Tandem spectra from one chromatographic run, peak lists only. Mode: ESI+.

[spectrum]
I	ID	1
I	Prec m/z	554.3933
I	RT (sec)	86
#m/z	I
184.0733	400
478.3306	42
496.3418	1000
497.3459	70
554.3964	128

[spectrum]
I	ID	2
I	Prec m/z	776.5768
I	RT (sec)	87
#m/z	I
133.0859	30
177.1118	22
184.0734	67
221.1371	7
478.3336	15
496.3429	259
518.3247	8
547.3287	6
554.3982	27
591.3620	126
759.5499	17
774.1046	7
776.5786	1000

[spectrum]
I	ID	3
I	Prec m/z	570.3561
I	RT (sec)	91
#m/z	I
104.1067	27
146.9798	20
184.0728	230
363.2927	23
371.2275	128
497.3462	40
498.3477	140
509.2625	428
511.2867	24
521.4242	91
522.3558	45
534.3013	46
539.4186	37
552.3491	50
556.4398	529
568.3397	794
568.5450	16
570.3566	1000

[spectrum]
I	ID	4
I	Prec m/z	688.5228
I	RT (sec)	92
#m/z	I
133.0851	65
177.1111	44
221.1365	16
415.2549	34
459.2810	169
503.3076	161
594.3065	24
600.4710	130
627.4698	21
644.4969	647
671.4959	19
688.5234	1000

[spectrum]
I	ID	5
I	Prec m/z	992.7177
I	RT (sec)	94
#m/z	I
184.0731	101
478.3308	96
479.3336	73
496.3412	1000
497.3452	970
517.3740	93
599.4417	63
600.4433	97
989.5104	111

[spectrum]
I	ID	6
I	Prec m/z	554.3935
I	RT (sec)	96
#m/z	I
104.1071	24
184.0733	141
478.3312	79
496.3412	1000
512.4189	35
554.3955	130

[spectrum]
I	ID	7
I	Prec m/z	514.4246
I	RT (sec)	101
#m/z	I
124.9990	107
184.0729	1000
313.2744	103
419.2562	34
478.3279	232
496.3423	492
514.4219	73

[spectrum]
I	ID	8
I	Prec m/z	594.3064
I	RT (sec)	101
#m/z	I
104.1066	24
124.9988	85
184.0729	1000
258.1095	25
339.2881	91
445.2702	47
478.2600	32
504.3438	341
522.3575	962
534.2899	46
535.2802	55
594.3082	788

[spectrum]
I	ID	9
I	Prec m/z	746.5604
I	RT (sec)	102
#m/z	I
89.0615	7
133.0855	43
177.1114	28
184.0723	15
221.1350	8
265.1639	7
353.2170	5
449.1951	7
478.2591	13
503.3084	6
504.3462	27
522.3568	77
534.2939	16
535.2781	19
547.3336	143
594.3110	234
729.5381	17
746.5640	1000

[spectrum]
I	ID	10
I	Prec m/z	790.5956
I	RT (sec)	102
#m/z	I
133.0848	52
177.1109	32
522.3544	18
547.3306	131
591.3589	117
594.3126	42
746.5650	803
790.5907	1000

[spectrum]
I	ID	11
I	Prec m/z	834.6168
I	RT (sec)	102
#m/z	I
133.0858	33
177.1119	30
547.3361	31
591.3589	107
635.3882	89
746.5655	231
790.5911	852
834.6176	1000

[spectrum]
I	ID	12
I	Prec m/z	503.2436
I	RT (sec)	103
#m/z	I
59.0627	447
104.1125	38
105.0687	43
119.0874	266
133.0639	94
133.0981	31
135.0917	35
137.0946	44
143.0832	57
231.1662	26
249.1100	34
263.1192	48
301.1372	98
314.2797	53
340.2872	39
360.1990	32
383.1795	108
383.1899	42
383.2949	42
406.3569	43
406.3697	43
415.2058	106
444.2747	276
460.2501	167
467.3826	28
467.4161	28
485.4097	113
503.2459	1000

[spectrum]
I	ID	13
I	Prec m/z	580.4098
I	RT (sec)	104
#m/z	I
184.0732	119
504.3462	66
522.3564	1000
560.3120	48
580.4109	130

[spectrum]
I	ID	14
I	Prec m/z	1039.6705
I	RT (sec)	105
#m/z	I
459.2574	15
485.2647	14
503.3089	80
518.3201	79
522.3566	12
544.3400	111
545.3415	23
642.3091	15
702.5397	507
1039.6754	1000

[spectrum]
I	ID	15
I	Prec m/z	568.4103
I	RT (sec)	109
#m/z	I
146.9805	24
184.0727	240
339.2894	69
485.2663	863
492.3451	45
510.3571	942
544.3400	1000
568.4116	129

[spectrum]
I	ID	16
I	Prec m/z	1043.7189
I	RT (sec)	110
#m/z	I
133.0836	20
177.1114	22
459.2815	228
522.3578	65
641.4859	28
658.5134	1000
1043.7087	570

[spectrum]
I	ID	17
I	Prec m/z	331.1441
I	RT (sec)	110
#m/z	I
91.0555	37
92.0604	24
131.0824	22
149.0225	141
150.0276	72
205.0984	57
206.0965	54
220.1229	723
223.1451	72
235.1480	1000
237.1651	28
313.1285	34
314.1485	55
331.1458	67

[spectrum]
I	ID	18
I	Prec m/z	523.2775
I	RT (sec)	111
#m/z	I
59.0622	29
104.1072	171
105.1097	46
124.9996	48
184.0730	1000
185.0761	256
340.2943	45
482.3622	597
505.3504	463
521.6968	44

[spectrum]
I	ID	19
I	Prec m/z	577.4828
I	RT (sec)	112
#m/z	I
133.0862	25
177.1127	32
371.2264	332
511.2797	56
512.3637	39
553.4299	43
559.4745	30
570.3549	99
570.4597	1000
577.4821	456

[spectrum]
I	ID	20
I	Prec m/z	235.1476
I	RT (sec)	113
#m/z	I
56.9031	37
57.0734	262
57.0826	56
179.0988	133
179.1131	99
205.1011	390
220.1270	1000
235.1450	914

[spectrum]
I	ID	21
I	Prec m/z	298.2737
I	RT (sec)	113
#m/z	I
59.0521	12
83.0858	14
87.0422	19
88.1107	20
119.0861	17
123.1131	52
149.0272	86
150.0258	84
151.0307	105
179.0812	14
179.1051	108
179.1168	17
193.1073	29
197.1470	29
202.0820	22
204.0918	15
205.1030	224
207.0818	22
218.1075	73
219.1173	53
220.1278	528
235.1463	218
235.1672	567
256.1659	17
263.2328	17
281.1702	44
281.2566	26
298.2748	1000

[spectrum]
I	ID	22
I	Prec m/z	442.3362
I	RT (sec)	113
#m/z	I
57.0389	37
59.0510	193
59.0611	33
117.0938	59
149.0233	1000
175.1360	164
193.1544	55
205.0852	219
205.1026	95
220.1269	322
233.1783	74
235.1523	298
235.1731	97
281.2386	52
281.2601	56
291.2271	57
298.2764	878
313.1450	265
313.2155	102
313.2733	55
327.2864	32
389.3290	52
389.3454	34
401.2079	133
407.3602	40
424.3835	82
425.3110	525
442.3424	590

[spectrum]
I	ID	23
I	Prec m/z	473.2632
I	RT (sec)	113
#m/z	I
59.0618	631
149.0238	142
163.1477	167
175.1282	156
187.1451	90
205.0915	98
205.1581	63
220.1272	111
223.1690	571
235.1482	77
235.1642	136
291.2174	67
298.2735	447
313.1380	163
327.2689	63
389.3511	64
401.3424	113
411.3237	304
425.3129	523
429.3458	201
442.2538	64
442.3366	416
442.3706	82
447.3457	542
464.3156	89
464.3364	80
464.3745	264
473.2683	1000

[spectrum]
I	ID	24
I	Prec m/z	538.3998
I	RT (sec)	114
#m/z	I
165.0299	27
183.0406	27
184.0724	27
229.0039	77
259.0158	32
339.2902	64
435.1721	173
465.1805	25
480.3453	1000
485.3988	24
491.2458	20
491.3055	24
491.3704	136
503.4122	44
521.4211	38
538.4048	40

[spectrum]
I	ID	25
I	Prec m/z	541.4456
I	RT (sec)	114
#m/z	I
184.0760	22
219.1743	32
229.0020	50
259.0128	53
339.2912	32
391.3591	22
435.1736	130
465.1877	25
480.3453	1000
483.3708	90
485.4091	21
491.2321	30
491.3719	119
503.4081	82
505.4272	23
521.4205	67
523.4335	41
532.3353	27
538.3630	41
538.4100	61
541.4507	37

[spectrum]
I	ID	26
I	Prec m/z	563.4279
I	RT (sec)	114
#m/z	I
219.1742	15
247.1687	11
259.0129	11
283.1848	8
339.2508	278
435.1673	47
462.3013	9
465.1837	11
480.3453	373
483.3679	49
485.4078	8
491.3733	39
503.4127	26
505.4235	19
506.4298	16
521.4070	9
521.4273	9
523.4365	27
538.3857	8
538.4246	20
541.3898	95
561.6423	15
563.4301	1000

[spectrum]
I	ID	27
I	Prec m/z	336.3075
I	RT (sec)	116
#m/z	I
57.0770	21
71.0879	36
88.1105	22
89.0613	89
123.0770	22
133.0851	112
149.0224	1000
151.0958	408
169.1592	89
239.1046	31
319.1973	476
319.2365	30
319.2456	22
319.2876	375

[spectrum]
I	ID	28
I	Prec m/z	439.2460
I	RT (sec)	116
#m/z	I
133.0629	57
133.1032	34
135.0804	101
149.0243	44
151.0954	43
159.1142	51
165.0312	69
183.0432	111
207.1040	58
229.0020	216
263.1259	93
267.2854	46
305.1732	40
319.1963	387
319.2808	182
336.1243	47
336.1376	56
336.3004	36
336.3264	58
337.2082	1000
351.2345	59
355.2333	45
379.1083	97
379.2125	125
379.2445	65
379.2675	40
400.3450	44
435.1717	399

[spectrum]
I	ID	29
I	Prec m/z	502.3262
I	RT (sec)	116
#m/z	I
104.1084	71
133.1005	45
135.0816	50
183.0394	57
207.1050	58
228.9986	82
263.1304	50
267.2911	61
319.1943	469
319.2830	145
334.1705	35
336.1266	37
336.3174	50
337.2074	1000
355.2140	43
360.2178	45
377.2381	37
379.1052	34
379.2165	136
379.2456	41
421.2965	57
435.1711	253
435.3577	45
439.2548	304
439.3005	236
439.3457	93
439.4050	55
443.2538	406

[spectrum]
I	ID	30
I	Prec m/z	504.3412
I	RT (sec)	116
#m/z	I
104.1074	33
146.9802	16
229.0033	19
319.1962	73
319.2845	16
336.1425	13
337.2061	216
351.2213	13
355.2213	14
360.2226	16
379.2129	18
379.2305	18
379.2628	20
435.1676	56
435.1907	16
435.3415	21
439.2392	32
439.2634	46
439.3017	31
439.3279	23
443.2551	185
445.2686	474
459.2557	35
461.2465	13
485.2953	18
502.3260	378
502.3877	27
504.3432	1000

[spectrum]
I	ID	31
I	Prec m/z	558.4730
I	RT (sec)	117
#m/z	I
184.0721	188
261.2061	21
263.2368	32
281.2468	99
299.2602	130
317.2709	122
473.2658	273
489.2402	32
505.4278	29
523.4394	69
530.3654	83
531.2759	74
532.3387	289
541.4511	36
548.3015	79
548.3722	1000

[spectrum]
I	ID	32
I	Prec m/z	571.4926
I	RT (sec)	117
#m/z	I
89.0603	118
133.0856	348
134.0882	89
177.1111	170
178.1155	72
184.0715	41
221.1393	39
263.2395	42
281.2479	95
299.2593	209
317.2694	129
328.2067	36
371.2285	665
372.2328	830
473.2681	214
489.2373	35
505.4296	61
512.2841	93
513.3649	41
523.4365	164
530.3682	74
531.2801	58
532.3405	226
541.4464	56
548.3738	1000
554.4363	242
558.4222	77
558.4712	70

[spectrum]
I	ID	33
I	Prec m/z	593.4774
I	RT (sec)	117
#m/z	I
133.0854	33
177.1120	33
371.2272	142
372.2306	205
473.2632	20
512.2894	38
532.3367	22
548.3750	80
554.4385	51
557.4586	22
571.3566	70
571.4638	1000
575.4713	49
593.4750	48

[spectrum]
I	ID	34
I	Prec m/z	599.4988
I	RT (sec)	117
#m/z	I
59.0617	72
319.1969	74
337.2085	102
371.2267	111
372.2349	160
512.2893	37
512.3663	22
513.3630	28
548.3260	24
548.3779	109
554.4406	40
557.4599	30
569.6492	21
571.3588	52
571.3914	24
571.4623	1000
575.4797	45
593.3749	106
593.4805	76
599.4908	153

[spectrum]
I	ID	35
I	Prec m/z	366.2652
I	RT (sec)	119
#m/z	I
88.0775	21
88.1126	1000
256.2632	102
279.0919	28
285.2385	30
290.2547	28
301.1424	414
303.2301	86
316.1788	32
316.2856	474
325.2122	348
366.2643	87

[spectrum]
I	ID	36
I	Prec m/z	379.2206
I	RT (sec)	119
#m/z	I
59.0637	34
184.0748	49
189.0505	35
230.2543	22
232.0768	185
250.0855	396
256.2643	257
279.0919	89
285.2409	24
299.2582	31
301.1407	1000
303.1506	103
303.2255	99
303.2383	85
316.1844	58
316.2845	713
319.1579	26
319.1927	427
325.2127	643
325.2593	36
325.2690	36
325.2899	29
337.2050	780
362.2082	52
366.1167	35
366.1478	49
366.2108	31
366.2628	273

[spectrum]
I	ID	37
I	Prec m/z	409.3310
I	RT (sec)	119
#m/z	I
57.0701	56
71.0888	56
151.0749	54
163.0771	48
191.1062	77
205.1228	52
232.0746	346
250.0858	410
251.1702	48
256.2571	81
265.1704	55
301.1395	521
303.2272	131
307.2238	71
316.2862	552
319.1969	414
320.2001	46
325.2097	358
337.2040	1000
349.2140	43
351.2205	51
366.1459	58
366.2481	200
366.2804	58
379.2189	89
379.2444	127
391.3153	60
409.3311	783

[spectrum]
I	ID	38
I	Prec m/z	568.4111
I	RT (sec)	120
#m/z	I
133.0846	45
177.1111	36
184.0724	136
327.2020	373
453.1263	21
492.3462	56
509.1842	35
509.4070	74
510.3565	1000
526.4322	756
568.4088	111

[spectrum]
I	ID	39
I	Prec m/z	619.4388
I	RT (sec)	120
#m/z	I
88.1130	52
184.0727	140
327.2018	106
492.3487	74
509.4028	39
510.3571	1000
526.4327	357
568.4118	114
619.4347	121

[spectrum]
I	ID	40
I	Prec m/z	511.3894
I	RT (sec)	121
#m/z	I
104.1066	201
105.1096	61
124.9986	49
147.0198	44
184.0724	1000
185.0754	276
223.0523	49
271.2054	37
279.1157	48
321.0290	359
328.2916	48
335.1771	68
377.0926	809
433.1566	573
455.1364	277
482.4068	74
487.3623	149
489.2183	547
493.3509	443
506.2476	104
506.3608	255
509.7286	39

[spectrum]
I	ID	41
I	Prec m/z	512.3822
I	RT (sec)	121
#m/z	I
104.1068	57
105.1102	22
124.9983	53
184.0728	1000
185.0756	337
186.0768	81
321.0258	22
327.2013	30
328.2954	77
377.0883	98
431.3877	35
433.1557	113
455.1372	253
456.1400	91
459.3753	26
477.4016	27
489.2165	133
493.3492	349
494.3476	116
495.4035	60
506.2444	32
506.3646	42
509.7343	54

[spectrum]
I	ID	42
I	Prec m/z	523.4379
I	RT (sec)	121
#m/z	I
184.0720	273
185.0766	105
186.0752	39
327.2023	25
433.1485	26
455.1365	67
456.1476	58
489.2295	21
493.3513	99
494.3494	45
494.3708	22
495.3988	48
505.4215	30
506.3551	21
511.1992	71
511.3589	1000
512.2044	114
512.3606	948
512.4279	32

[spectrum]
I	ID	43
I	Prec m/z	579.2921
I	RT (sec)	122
#m/z	I
59.0627	67
301.1396	656
371.2254	221
372.2348	42
373.2313	67
531.1683	160
531.2717	144
531.2995	25
531.3851	118
553.4415	60
570.2432	25
570.3556	37
570.4568	1000
572.2472	40
572.3458	25
572.3764	38
572.4643	573
579.2980	407

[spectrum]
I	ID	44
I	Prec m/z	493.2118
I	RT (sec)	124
#m/z	I
147.0210	27
165.0318	20
215.1436	53
223.0501	99
241.0616	26
243.1758	21
271.2062	78
279.1132	131
321.0289	287
335.1791	202
377.0924	563
433.1557	1000
489.2148	210
489.3676	61
493.2130	26

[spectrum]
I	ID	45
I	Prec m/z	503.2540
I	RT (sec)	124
#m/z	I
215.1432	62
223.0528	116
241.0594	27
243.1754	21
271.2054	90
279.1152	133
313.1205	56
321.0289	202
335.1758	203
377.0923	419
433.1553	1000
447.1992	94
489.2183	81
489.3705	21
493.2220	41
493.3263	24
493.3704	25
503.2611	159

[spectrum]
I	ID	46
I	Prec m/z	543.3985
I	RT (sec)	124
#m/z	I
124.9998	23
184.0732	723
506.3623	45
524.3723	1000
543.4000	161

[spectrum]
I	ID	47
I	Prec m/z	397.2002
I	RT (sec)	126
#m/z	I
119.0851	586
133.0630	42
135.0790	41
135.1124	45
149.0230	596
149.1292	118
163.1421	29
171.1159	32
181.0798	23
191.1797	1000
197.1333	37
201.1587	21
205.0842	151
263.1299	39
289.2552	220
291.8685	25
295.2249	26
313.1405	128
313.1576	69
313.2013	50
313.2725	59
331.2951	27
397.2005	312

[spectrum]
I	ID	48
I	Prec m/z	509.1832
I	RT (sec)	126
#m/z	I
104.1055	22
223.0522	22
321.0323	33
377.0923	47
433.1560	310
443.3369	1000

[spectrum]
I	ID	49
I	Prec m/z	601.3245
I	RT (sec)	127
#m/z	I
71.0617	121
263.1305	25
397.2067	22
512.2035	29
531.2800	209
553.2589	1000
567.2393	91
601.3282	278

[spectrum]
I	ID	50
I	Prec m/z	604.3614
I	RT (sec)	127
#m/z	I
74.0974	139
119.0863	20
397.2071	24
456.1303	45
512.1984	22
531.2781	256
548.3033	27
553.2592	1000
567.2451	90
601.3318	354
601.4165	24
601.4547	39
601.4869	34
604.3623	572

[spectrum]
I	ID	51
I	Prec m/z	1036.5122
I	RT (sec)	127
#m/z	I
119.0861	44
307.1189	20
397.2023	58
411.1805	23
531.2778	1000
547.2674	22
547.3358	150
548.3041	637
553.2608	80
601.3282	38
604.3638	81
632.3950	163
760.5837	855
1036.5173	336

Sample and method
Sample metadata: run type: pooled QC; method: QTOF positive mode
Study: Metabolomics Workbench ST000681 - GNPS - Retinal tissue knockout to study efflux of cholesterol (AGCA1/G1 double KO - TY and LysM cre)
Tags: Metabolomics Workbench, ST000681, MS analysis
Accession: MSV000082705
